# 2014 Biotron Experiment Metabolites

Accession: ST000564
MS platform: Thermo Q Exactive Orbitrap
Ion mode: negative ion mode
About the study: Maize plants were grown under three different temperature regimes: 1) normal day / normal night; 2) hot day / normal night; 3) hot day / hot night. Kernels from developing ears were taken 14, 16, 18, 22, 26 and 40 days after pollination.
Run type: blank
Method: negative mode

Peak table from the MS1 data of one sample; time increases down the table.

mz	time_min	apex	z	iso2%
216.0523	17.02	1.3e5	-	-
137.0231	17.02	1.2e5	-	-
231.0422	17.02	1.1e5	-	-
190.0366	17.02	1.1e5	-	-
78.0091	17.02	1.1e5	-	-
177.0780	17.02	1.0e5	-	-
201.0780	17.02	9.7e4	-	-
98.0244	17.03	1.9e5	-	-
187.9285	17.03	1.8e5	-	-
93.0219	17.03	1.8e5	-	-
219.0547	17.03	9.7e4	-	-
211.0498	17.03	1.6e5	-	-
167.0191	17.04	1.5e5	-	-
208.0262	17.04	1.5e5	-	-
207.0670	17.04	1.4e5	-	-
220.0499	17.04	1.3e5	-	-
181.0349	17.04	1.1e5	-	-
205.0389	17.04	1.1e5	-	-
178.9552	17.05	1.8e5	-	-
120.9498	17.05	1.8e5	-	-
150.9473	17.05	1.3e5	-	-
186.9336	17.05	1.2e5	-	-
122.9650	17.05	1.7e5	-	-
108.0281	17.05	1.6e5	-	-
194.0593	17.05	1.6e5	-	-
116.0219	17.05	1.5e5	-	-
83.0162	17.05	1.3e5	-	-
170.0430	17.07	1.7e5	-	-
83.0326	17.07	1.2e5	-	-
110.0119	17.07	1.5e5	-	-
197.0657	17.07	1.4e5	-	-
159.0389	17.07	1.3e5	-	-
148.0273	17.07	1.3e5	-	-
178.0619	17.07	1.2e5	-	-
213.0892	17.07	1.1e5	-	-
133.9996	17.08	1.8e5	-	-
209.0703	17.08	1.8e5	-	-
145.0598	17.08	1.8e5	-	-
133.0644	17.08	1.7e5	-	-
158.0720	17.08	1.7e5	-	-
161.0228	17.08	1.7e5	-	-
110.0245	17.08	1.7e5	-	-
137.0230	17.08	1.3e5	-	-
161.0829	17.08	1.2e5	-	-
109.0168	17.08	1.2e5	-	-
211.0369	17.08	1.1e5	-	-
165.9474	17.08	1.8e5	-	-
99.9253	17.08	1.7e5	-	-
136.0277	17.08	1.6e5	-	-
116.9283	17.08	1.3e5	-	-
173.0227	17.08	1.3e5	-	-
122.0233	17.08	1.2e5	-	-
166.0237	17.09	1.2e5	-	-
192.0439	17.10	1.9e5	-	-
180.0397	17.10	9.5e4	-	-
114.0198	17.10	7.4e4	-	-
140.9393	17.11	1.6e5	-	-
147.9603	17.11	1.6e5	-	-
103.0253	17.11	8.0e4	-	-
151.0173	17.12	1.5e5	-	-
146.0313	17.12	8.2e4	-	-
222.0657	17.12	7.6e4	-	-
151.0512	17.12	6.6e4	-	-
178.0409	17.12	9.9e4	-	-
135.0563	17.12	9.8e4	-	-
81.0452	17.13	1.9e5	-	-
82.9714	17.13	1.7e5	-	-
83.0007	17.13	1.6e5	-	-
116.0379	17.13	1.3e5	-	-
86.0242	17.13	1.0e5	-	-
162.9823	17.13	9.2e4	-	-
144.0519	17.13	8.3e4	-	-
159.0630	17.13	5.9e4	-	-
115.0400	17.13	5.9e4	-	-
114.0307	17.13	1.0e5	-	-
101.0240	17.13	1.0e5	-	-
124.0403	17.13	9.3e4	-	-
112.0190	17.13	8.4e4	-	-
100.0045	17.13	7.5e4	-	-
128.0465	17.13	7.5e4	-	-
139.0512	17.13	6.2e4	-	-
112.0150	17.14	1.7e5	-	-
187.0259	17.14	4.9e4	-	-
100.0060	17.15	8.3e4	-	-
145.0041	17.15	7.5e4	-	-
211.0497	17.15	5.6e4	-	-
105.0159	17.15	4.9e4	-	-
214.0730	17.16	5.0e4	-	-
116.0584	17.16	4.5e4	-	-
111.9373	17.16	9.7e4	-	-
163.9552	17.16	7.0e4	-	-
199.0497	17.16	6.4e4	-	-
90.0331	17.16	4.4e4	-	-
139.0174	17.17	1.1e5	-	-
138.9599	17.17	1.0e5	-	-
110.9416	17.17	7.6e4	-	-
108.0328	17.17	6.3e4	-	-
187.0736	17.17	5.2e4	-	-
90.0200	17.17	4.6e4	-	-
172.0150	17.17	5.9e4	-	-
144.0077	17.17	5.1e4	-	-
135.0438	17.18	1.6e5	-	-
133.0044	17.18	6.1e4	-	-
118.0175	17.18	8.3e4	-	-
125.0144	17.18	7.5e4	-	-
109.0168	17.18	6.6e4	-	-
180.0194	17.18	6.4e4	-	-
181.0153	17.18	6.1e4	-	-
143.9839	17.18	4.2e4	-	-
151.0623	17.18	3.8e4	-	-
124.0063	17.19	5.4e4	-	-
130.0243	17.19	3.7e4	-	-
151.0173	17.19	1.3e5	-	-
148.9554	17.19	1.2e5	-	-
167.0191	17.19	5.9e4	-	-
197.0341	17.19	5.6e4	-	-
145.0347	17.19	4.9e4	-	-
100.0063	17.21	7.1e4	-	-
136.0390	17.21	4.5e4	-	-
206.0345	17.21	3.1e4	-	-
108.9905	17.21	2.9e4	-	-
139.0173	17.22	9.5e4	-	-
127.0129	17.22	4.3e4	-	-
89.9867	17.22	3.6e4	-	-
222.0532	17.22	3.5e4	-	-
136.0279	17.22	7.9e4	-	-
207.0505	17.22	2.8e4	-	-
140.0378	17.22	2.7e4	-	-
106.0298	17.23	3.0e4	-	-
122.0248	17.24	6.6e4	-	-
90.0215	17.24	3.5e4	-	-
210.0657	17.24	3.4e4	-	-
159.0504	17.24	3.3e4	-	-
98.0033	17.25	6.2e4	-	-
173.9367	17.25	2.9e4	-	-
144.0519	17.26	3.9e4	-	-
209.9944	17.27	2.7e4	-	-
110.9417	17.27	2.6e4	-	-
256.9891	17.28	3.0e4	-	-
146.9874	17.28	3.0e4	-	-
123.0563	17.28	2.7e4	-	-
120.0332	17.28	5.5e4	-	-
116.0583	17.29	2.1e4	-	-
218.9920	17.29	3.1e4	-	-
113.0101	17.29	3.0e4	-	-
185.0703	17.29	2.9e4	-	-
145.0599	17.29	2.8e4	-	-
172.0151	17.29	2.4e4	-	-
166.9925	17.30	3.1e4	-	-
147.0392	17.30	2.5e4	-	-
119.0125	17.30	2.8e4	-	-
140.9394	17.31	1.8e5	-	-
175.0373	17.31	1.8e5	-	-
204.0312	17.31	1.8e5	-	-
187.0374	17.31	1.7e5	-	-
196.0379	17.31	1.7e5	-	-
186.0536	17.31	1.7e5	-	-
161.0217	17.31	1.6e5	-	-
198.0415	17.31	1.6e5	-	-
124.0063	17.31	1.6e5	-	-
172.0264	17.31	1.6e5	-	-
218.0471	17.31	1.5e5	-	-
195.0305	17.31	1.4e5	-	-
205.0392	17.31	1.4e5	-	-
150.0420	17.31	1.4e5	-	-
162.0531	17.31	1.4e5	-	-
148.0265	17.31	1.3e5	-	-
164.0128	17.31	1.3e5	-	-
109.0154	17.31	1.3e5	-	-
173.0343	17.31	1.3e5	-	-
187.0490	17.31	1.2e5	-	-
161.0579	17.31	1.2e5	-	-
233.0579	17.31	1.2e5	-	-
152.9393	17.31	1.2e5	-	-
141.0456	17.31	1.1e5	-	-
188.0574	17.31	1.1e5	-	-
210.0422	17.31	1.1e5	-	-
220.0502	17.31	1.1e5	-	-
197.0340	17.31	1.1e5	-	-
139.0174	17.31	1.1e5	-	-
178.0158	17.31	1.0e5	-	-
203.0360	17.31	1.0e5	-	-
150.9475	17.31	1.0e5	-	-
111.9374	17.31	9.9e4	-	-
150.0095	17.31	9.6e4	-	-
177.0331	17.31	9.4e4	-	-
163.0378	17.31	9.2e4	-	-
112.0189	17.31	8.7e4	-	-
151.0259	17.31	8.3e4	-	-
171.0187	17.31	8.1e4	-	-
125.0145	17.31	8.0e4	-	-
208.0501	17.31	7.9e4	-	-
136.0066	17.31	7.7e4	-	-
199.0735	17.31	6.7e4	-	-
177.0416	17.31	6.3e4	-	-
219.0549	17.31	6.3e4	-	-
143.0126	17.31	6.2e4	-	-
127.0257	17.31	6.1e4	-	-
175.0256	17.31	5.9e4	-	-
147.0548	17.31	5.8e4	-	-
